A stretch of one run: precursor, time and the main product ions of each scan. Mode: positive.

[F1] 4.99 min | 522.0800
≤ 15 %: [401.122; 288.124; 281.140; 253.141; 163.074; 159.041; 157.019; 123.078; 123.041; 86.095]
> 15 %: [522.082; 479.093; 478.089; 100.111]

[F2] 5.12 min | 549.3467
≤ 15 %: [547.332; 426.272; 424.261; 423.254; 422.246; 302.192; 285.162; 246.926; 227.153]
> 15 %: [549.346; 425.268; 301.187; 300.184; 299.177]

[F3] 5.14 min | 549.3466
≤ 15 %: [547.333; 427.283; 423.254; 267.120; 246.925; 137.057; 123.041]
> 15 %: [549.347; 426.277; 425.266; 424.261; 301.189; 300.184; 299.176]

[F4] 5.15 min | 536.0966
≤ 15 %: [295.156; 272.942; 246.925; 195.100; 176.042; 175.038; 137.056; 123.080; 123.040; 101.116; 86.096; 72.080]
> 15 %: [536.096; 100.111]

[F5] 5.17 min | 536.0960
≤ 15 %: [435.013; 295.118; 272.943; 266.059; 255.118; 251.090; 246.924; 197.079; 179.107; 179.069; 175.038; 123.040]
> 15 %: [536.096; 100.111]

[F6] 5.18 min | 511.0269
≤ 15 %: [508.098; 376.971; 295.150; 291.954; 267.117; 251.070; 247.928; 209.078; 123.040]
> 15 %: [420.016; 419.017; 290.953; 250.063; 246.926]

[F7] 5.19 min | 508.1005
≤ 15 %: [508.098; 490.092; 420.021; 376.968; 290.952; 267.120; 263.071; 249.055; 247.931; 72.080]
> 15 %: [419.017; 251.069; 250.063; 246.925]

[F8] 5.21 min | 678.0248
≤ 15 %: [586.925; 385.185; 372.824; 341.162; 329.156; 211.094; 209.079; 197.079; 187.075; 181.084; 123.041; 100.112; 86.096]
> 15 %: [678.024]

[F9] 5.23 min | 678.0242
≤ 15 %: [385.182; 329.162; 255.120; 251.123; 237.110; 211.095; 209.079; 197.079; 195.099; 187.077; 123.041; 86.097]
> 15 %: [678.024; 100.111]

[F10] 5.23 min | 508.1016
≤ 15 %: [508.098; 493.017; 305.936; 280.073; 279.065; 251.070; 237.054]
> 15 %: [419.013; 324.064; 304.931; 278.058; 265.050; 250.063; 246.926]

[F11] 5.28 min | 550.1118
≤ 15 %: [273.944; 272.941; 246.925; 187.075; 185.059; 101.115; 86.096; 73.088; 72.080]
> 15 %: [550.112; 100.111]

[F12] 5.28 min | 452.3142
≤ 15 %: [408.310; 391.298; 379.294; 267.121; 265.105; 235.131; 223.093; 193.084; 123.080; 123.041]
> 15 %: [452.312; 407.311; 406.309; 209.079]

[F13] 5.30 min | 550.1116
≤ 15 %: [273.944; 272.942; 246.926; 187.075; 101.115; 86.096; 73.087; 72.080]
> 15 %: [550.111; 100.111]

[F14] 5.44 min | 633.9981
≤ 15 %: [376.964; 373.828; 329.155; 250.058; 195.102; 175.038; 137.055]
> 15 %: [633.996; 545.916; 544.912; 375.960; 372.823; 249.056; 72.080]

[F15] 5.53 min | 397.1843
> 15 %: [267.116; 223.097; 209.077; 207.102; 197.079; 193.085; 181.081; 137.057; 125.092; 123.079; 123.039; 121.101; 121.061; 109.101]

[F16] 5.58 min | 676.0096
≤ 15 %: [506.055; 399.839; 398.839; 372.822; 255.119; 209.079; 187.076; 123.040; 101.115; 100.111; 86.096; 73.088; 72.080]
> 15 %: [676.010]

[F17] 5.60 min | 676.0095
≤ 15 %: [399.841; 398.840; 372.824; 209.077; 197.079; 181.086; 137.055; 123.041; 101.114; 100.111; 86.096; 73.087; 72.080]
> 15 %: [676.009]

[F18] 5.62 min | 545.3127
≤ 15 %: [545.318; 406.217; 299.139; 237.108; 137.059; 123.079]
> 15 %: [423.250; 422.245; 421.238; 420.229; 348.209; 267.121; 123.042; 97.065]

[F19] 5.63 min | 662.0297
≤ 15 %: [398.840; 329.159; 255.123; 251.124; 223.094; 209.079; 197.079; 195.102; 181.082; 137.056; 123.041; 100.112; 86.096]
> 15 %: [662.030]

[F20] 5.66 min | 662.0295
≤ 15 %: [398.838; 345.157; 341.160; 325.165; 211.094; 139.073; 123.080]
> 15 %: [662.032; 255.121; 209.078; 197.079; 137.057; 123.041; 100.111]

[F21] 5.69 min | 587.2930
≤ 15 %: [372.824; 341.155; 329.155]
> 15 %: [587.291; 558.021; 419.017; 300.145; 299.141; 255.118; 253.107; 209.079; 195.099; 181.083; 123.040]

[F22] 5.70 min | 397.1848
> 15 %: [395.239; 267.121; 237.107; 209.078; 193.082; 181.082; 179.106; 159.119; 153.053; 137.060; 123.079; 123.041; 119.084; 97.065]

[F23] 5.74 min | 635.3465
≤ 15 %: [571.292; 447.220; 406.217; 346.192]
> 15 %: [590.310; 589.305; 466.232; 465.227; 464.220; 421.237; 392.200; 348.209; 301.156; 299.141]

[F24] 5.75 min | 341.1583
≤ 15 %: [183.180; 181.080; 149.096; 139.074; 123.080; 123.041; 109.101; 109.065; 107.083; 97.064; 95.082]
> 15 %: [240.232; 183.061; 139.005]

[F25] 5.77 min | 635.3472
≤ 15 %: [571.291; 562.923; 346.194]
> 15 %: [590.308; 589.304; 466.231; 465.227; 464.221; 421.242; 406.213; 392.198; 348.211; 301.156; 299.140]

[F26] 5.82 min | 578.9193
≤ 15 %: [561.911; 560.908; 518.856; 392.958; 390.948; 373.827; 237.053; 189.090; 187.075; 147.044]
> 15 %: [391.955; 372.823; 266.054; 265.050]

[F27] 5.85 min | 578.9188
≤ 15 %: [561.909; 560.909; 392.958; 390.946; 373.826; 237.056; 209.078; 197.079; 147.043; 123.041]
> 15 %: [391.954; 372.823; 266.053; 265.051]

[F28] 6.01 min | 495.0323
≤ 15 %: [388.967; 309.072; 307.062; 305.934; 263.069; 235.074; 221.060]
> 15 %: [477.022; 308.069; 304.931; 262.063; 249.055; 246.926; 234.068]

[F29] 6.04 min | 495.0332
≤ 15 %: [477.021; 388.967; 307.061; 305.935; 264.073; 263.069; 250.059; 221.061]
> 15 %: [308.068; 304.931; 262.063; 249.055; 246.925; 234.067]

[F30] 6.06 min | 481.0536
≤ 15 %: [293.138; 267.120; 237.108; 163.072; 123.079]
> 15 %: [463.038; 294.092; 290.953; 277.141; 250.064; 246.927; 209.079; 181.084; 123.040]

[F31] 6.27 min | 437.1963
≤ 15 %: [277.143; 253.147; 249.109; 239.086; 237.116; 221.114; 209.080; 193.082; 191.062; 181.086; 157.017; 95.084]
> 15 %: [437.198; 123.040]

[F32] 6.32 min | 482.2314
≤ 15 %: [422.209; 281.130; 267.120; 181.084; 177.089]
> 15 %: [482.229; 468.212; 467.206; 409.200; 408.190; 343.132; 299.141; 237.111; 123.041]

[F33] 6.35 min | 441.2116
> 15 %: [251.128; 237.115; 209.079; 197.076; 195.099; 193.083; 181.084; 179.066; 137.057; 123.079; 123.041; 121.062; 119.084; 107.085]

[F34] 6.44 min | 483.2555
≤ 15 %: [481.052; 267.119; 247.928; 237.111; 218.087; 217.086; 209.078; 181.083; 179.069; 175.039; 123.041; 121.062]
> 15 %: [290.952; 246.925]

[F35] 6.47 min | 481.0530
≤ 15 %: [295.160; 267.123; 139.073; 137.058]
> 15 %: [481.055; 290.950; 247.931; 246.925; 237.112; 217.084; 181.082; 123.079; 123.040; 107.085]

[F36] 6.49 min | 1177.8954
≤ 15 %: [786.597; 785.599; 767.592; 622.030; 376.295; 339.271; 255.123; 197.080; 195.101; 195.032; 157.019]
> 15 %: [375.291; 358.284; 357.280]

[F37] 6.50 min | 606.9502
≤ 15 %: [588.938; 544.913; 376.970; 373.982; 250.060; 247.075; 197.078; 137.057; 123.080]
> 15 %: [416.849; 375.959; 372.823; 249.056; 123.041]

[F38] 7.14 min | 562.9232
≤ 15 %: [373.826; 283.120; 267.120; 217.088; 209.078; 207.098; 197.080; 175.034; 137.058; 123.080; 123.041; 99.044]
> 15 %: [562.924; 372.823]

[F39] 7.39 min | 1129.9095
≤ 15 %: [361.302; 342.288; 341.285; 323.274; 263.201; 249.185; 223.169; 209.154; 195.138; 169.122; 163.147; 149.132]
> 15 %: [360.299; 359.296]

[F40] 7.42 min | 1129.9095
≤ 15 %: [361.301; 342.289; 341.285; 323.275; 249.184; 245.228; 223.170; 209.153; 195.137; 177.163; 169.122; 163.148]
> 15 %: [360.298; 359.295]

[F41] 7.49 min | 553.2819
≤ 15 %: [551.264; 525.291; 307.154; 295.154; 255.123; 251.123; 237.109; 207.099; 195.101; 181.084; 139.075; 137.057; 123.041]
> 15 %: [553.284]

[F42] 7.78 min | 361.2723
≤ 15 %: [277.139; 173.131; 169.085; 151.111; 151.075; 139.074; 123.081; 121.098; 115.075; 111.079; 109.064; 95.085; 93.069]
> 15 %: [361.272]

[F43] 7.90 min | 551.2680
≤ 15 %: [536.245; 525.277; 508.247; 496.280; 495.278; 451.253; 423.256; 307.151; 209.079; 123.079; 123.042]
> 15 %: [551.268; 524.276; 523.271]

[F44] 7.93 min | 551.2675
≤ 15 %: [549.291; 524.273; 495.276; 295.151; 293.137; 279.119; 265.108; 237.109; 209.079; 137.057; 123.041; 97.066]
> 15 %: [551.268; 523.274]

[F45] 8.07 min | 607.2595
≤ 15 %: [580.270; 548.241; 520.246; 519.244; 329.159; 255.119; 209.078; 197.078; 181.083; 137.056; 123.041]
> 15 %: [607.257; 579.262; 547.236]

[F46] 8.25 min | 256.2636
≤ 15 %: [161.096; 139.075; 109.100; 107.085; 99.043; 97.066; 93.068; 88.075]
> 15 %: [256.265; 179.107; 138.098; 137.095; 123.080; 119.083]

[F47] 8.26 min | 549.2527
≤ 15 %: [547.360; 522.261; 493.265; 307.154; 271.113; 237.113; 209.077; 137.055; 123.041]
> 15 %: [549.252; 521.254; 197.080; 181.083; 123.080]

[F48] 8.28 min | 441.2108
> 15 %: [237.111; 205.195; 203.179; 191.179; 189.164; 163.147; 149.131; 135.117; 133.101; 123.115; 123.080; 123.040; 121.102; 107.084]

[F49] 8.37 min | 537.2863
≤ 15 %: [523.267; 522.267; 510.297; 508.248; 437.271; 422.247; 363.173; 295.114; 237.108; 137.057; 123.079; 123.040]
> 15 %: [537.289; 509.293]

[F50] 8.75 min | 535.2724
≤ 15 %: [533.382; 476.256; 293.135; 255.123; 197.079; 195.098; 193.083; 181.084; 139.072; 137.056; 123.081; 123.041; 97.063]
> 15 %: [535.272]

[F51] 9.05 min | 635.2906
≤ 15 %: [607.292; 547.274; 293.136; 255.120; 209.078; 197.077; 181.081; 137.059; 123.079]
> 15 %: [635.288; 576.270; 575.268; 329.157; 123.041]

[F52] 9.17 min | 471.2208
> 15 %: [469.243; 267.117; 255.119; 223.094; 209.078; 197.079; 181.083; 139.073; 137.058; 123.080; 123.040; 121.100; 113.058; 97.064]

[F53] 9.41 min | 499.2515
> 15 %: [295.151; 255.122; 253.105; 237.108; 223.096; 209.078; 197.076; 195.099; 193.081; 181.082; 177.090; 137.057; 123.116; 123.040]

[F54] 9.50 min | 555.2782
> 15 %: [329.158; 295.154; 295.115; 267.121; 255.120; 251.123; 237.110; 209.081; 197.079; 193.082; 181.083; 137.058; 123.079; 123.041]

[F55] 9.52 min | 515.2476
> 15 %: [311.147; 283.265; 267.119; 255.120; 253.105; 237.109; 211.093; 197.078; 195.098; 181.082; 137.056; 123.080; 123.040; 97.064]

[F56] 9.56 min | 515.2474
> 15 %: [329.156; 283.262; 267.120; 255.120; 253.104; 251.126; 237.109; 209.077; 197.077; 183.063; 181.084; 137.056; 123.079; 123.040]

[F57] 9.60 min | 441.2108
> 15 %: [255.122; 251.126; 237.110; 223.094; 209.078; 197.078; 193.083; 183.061; 181.083; 179.105; 179.066; 123.080; 123.040; 109.101]

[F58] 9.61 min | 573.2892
> 15 %: [571.467; 329.158; 313.161; 255.120; 209.076; 197.077; 195.099; 183.062; 181.083; 139.073; 137.057; 123.081; 123.042; 97.063]

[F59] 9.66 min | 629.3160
> 15 %: [385.184; 341.157; 329.157; 325.164; 313.162; 311.146; 267.121; 255.119; 237.109; 209.077; 197.078; 181.083; 137.056; 123.040]

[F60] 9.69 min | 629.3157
> 15 %: [627.497; 341.156; 329.157; 325.164; 323.149; 313.162; 255.120; 209.078; 197.078; 195.100; 183.062; 181.083; 137.056; 123.040]

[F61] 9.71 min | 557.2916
> 15 %: [557.299; 329.160; 255.120; 237.107; 223.096; 209.076; 197.078; 195.098; 183.063; 181.082; 163.072; 137.057; 123.079; 123.041]

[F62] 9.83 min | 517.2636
> 15 %: [517.266; 515.444; 271.115; 255.118; 237.109; 197.077; 195.098; 193.083; 181.084; 139.073; 137.055; 123.079; 123.041; 97.064]

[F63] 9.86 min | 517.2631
> 15 %: [515.443; 515.365; 267.119; 255.120; 251.125; 237.110; 209.078; 197.077; 195.098; 193.083; 181.082; 137.056; 123.079; 123.040]

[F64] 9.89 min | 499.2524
> 15 %: [295.151; 255.119; 237.108; 223.094; 209.078; 197.077; 195.098; 183.061; 181.082; 179.067; 137.057; 123.079; 123.040; 113.058]

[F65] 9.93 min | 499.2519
> 15 %: [309.162; 295.150; 255.121; 251.125; 237.110; 235.131; 223.093; 209.078; 197.078; 195.099; 181.083; 137.056; 123.079; 123.041]

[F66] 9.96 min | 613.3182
> 15 %: [341.155; 329.156; 313.160; 311.144; 309.128; 307.150; 295.151; 255.120; 209.078; 195.097; 181.082; 137.055; 123.079; 123.041]

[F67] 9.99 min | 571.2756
> 15 %: [329.157; 325.161; 313.163; 255.121; 237.108; 223.094; 209.077; 197.078; 195.098; 193.082; 181.083; 137.057; 123.078; 123.040]

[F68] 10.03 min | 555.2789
> 15 %: [309.129; 255.121; 253.104; 223.092; 209.077; 197.077; 195.100; 181.083; 179.067; 139.073; 137.056; 123.079; 123.040; 97.065]

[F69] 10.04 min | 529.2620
> 15 %: [267.120; 255.121; 237.112; 223.093; 209.076; 197.079; 193.081; 181.083; 179.069; 123.079; 123.041; 121.062; 109.100; 97.064]

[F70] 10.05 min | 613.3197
> 15 %: [341.157; 329.158; 313.161; 311.147; 309.130; 237.111; 209.077; 197.077; 193.081; 183.060; 181.083; 137.057; 123.080; 123.041]

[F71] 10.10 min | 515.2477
> 15 %: [267.120; 255.120; 251.126; 237.109; 211.093; 209.078; 197.077; 195.099; 181.083; 137.057; 123.079; 123.041; 121.100; 97.063]

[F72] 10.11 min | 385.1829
> 15 %: [255.119; 197.077; 195.098; 193.083; 183.062; 165.052; 139.074; 123.079; 123.041; 121.100; 121.061; 109.101; 107.084; 97.064]

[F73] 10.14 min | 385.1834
> 15 %: [255.119; 197.077; 195.099; 183.061; 181.083; 139.074; 137.096; 123.115; 123.079; 123.040; 121.061; 109.100; 109.064; 95.085]

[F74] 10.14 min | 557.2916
> 15 %: [313.164; 311.145; 295.153; 255.118; 253.104; 237.109; 221.113; 209.077; 197.076; 195.098; 193.083; 181.084; 123.079; 123.041]

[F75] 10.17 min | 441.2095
> 15 %: [439.232; 255.119; 251.125; 237.109; 209.077; 197.078; 181.085; 179.105; 177.088; 124.086; 123.081; 123.041; 121.100; 109.100]

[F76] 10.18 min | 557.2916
> 15 %: [555.276; 313.161; 295.152; 255.120; 237.107; 209.078; 197.077; 195.099; 181.083; 179.104; 137.056; 123.079; 123.040; 97.064]

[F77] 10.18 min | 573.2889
> 15 %: [571.471; 329.157; 313.162; 267.119; 255.120; 237.109; 209.078; 197.078; 195.098; 183.063; 181.083; 137.057; 123.079; 123.040]

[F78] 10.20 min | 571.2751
> 15 %: [329.159; 325.163; 313.163; 311.146; 255.119; 237.107; 209.077; 197.078; 195.099; 181.082; 179.104; 137.057; 123.079; 123.040]

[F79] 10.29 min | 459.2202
> 15 %: [269.134; 255.119; 209.076; 197.078; 183.062; 181.082; 139.073; 137.096; 137.056; 124.086; 123.079; 123.040; 121.100; 97.064]

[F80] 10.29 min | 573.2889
> 15 %: [573.293; 571.466; 329.156; 313.160; 255.120; 237.110; 209.077; 197.078; 195.097; 181.083; 137.056; 123.079; 123.040; 97.064]

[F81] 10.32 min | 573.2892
> 15 %: [571.468; 329.156; 325.161; 313.162; 311.146; 255.119; 197.077; 195.100; 183.062; 181.082; 139.073; 137.055; 123.079; 123.041]

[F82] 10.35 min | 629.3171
> 15 %: [627.532; 369.186; 329.157; 323.148; 313.159; 311.145; 255.122; 209.078; 197.076; 195.099; 181.082; 137.056; 123.079; 123.041]

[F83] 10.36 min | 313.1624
> 15 %: [183.061; 181.084; 149.129; 137.096; 123.079; 123.040; 121.099; 111.043; 109.101; 109.063; 107.083; 99.043; 97.064; 95.084]

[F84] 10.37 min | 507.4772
> 15 %: [505.463; 490.468; 489.464; 209.079; 151.147; 139.111; 137.131; 137.095; 123.115; 123.079; 111.079; 109.100; 95.085; 83.083]

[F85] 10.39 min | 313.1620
> 15 %: [183.062; 181.083; 167.104; 137.095; 133.100; 123.079; 123.040; 121.100; 113.059; 111.079; 111.043; 109.100; 109.063; 97.063]

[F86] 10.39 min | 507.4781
> 15 %: [505.458; 489.464; 181.083; 151.146; 139.109; 137.131; 137.094; 123.116; 123.080; 123.040; 121.100; 111.079; 109.100; 95.084]

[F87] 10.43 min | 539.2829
> 15 %: [539.283; 299.307; 282.280; 255.120; 251.123; 237.109; 223.093; 209.078; 193.085; 181.084; 137.056; 123.080; 123.040; 109.100]

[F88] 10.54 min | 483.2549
> 15 %: [237.109; 223.093; 209.077; 195.099; 193.082; 181.082; 179.105; 177.089; 137.056; 124.085; 123.116; 123.079; 123.040; 109.101]

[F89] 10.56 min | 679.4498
> 15 %: [662.443; 661.438; 606.380; 605.377; 567.325; 550.315; 549.312; 511.262; 495.265; 493.251; 329.158; 181.082; 123.080; 123.041]

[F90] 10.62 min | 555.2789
> 15 %: [295.149; 277.139; 255.117; 237.110; 223.093; 195.097; 183.061; 181.083; 179.104; 137.057; 124.086; 123.078; 123.040; 97.064]

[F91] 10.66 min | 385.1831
> 15 %: [255.120; 197.078; 183.063; 181.083; 137.095; 135.116; 124.085; 123.080; 123.040; 121.099; 121.063; 109.099; 109.062; 107.084]

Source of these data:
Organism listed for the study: Homo sapiens
MS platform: maXis
Method: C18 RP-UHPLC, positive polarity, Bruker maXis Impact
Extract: ethanol
Study: CIAO C18-LC-MS/MS Positive Polarity
Tags: fecal, plasma, food
MassIVE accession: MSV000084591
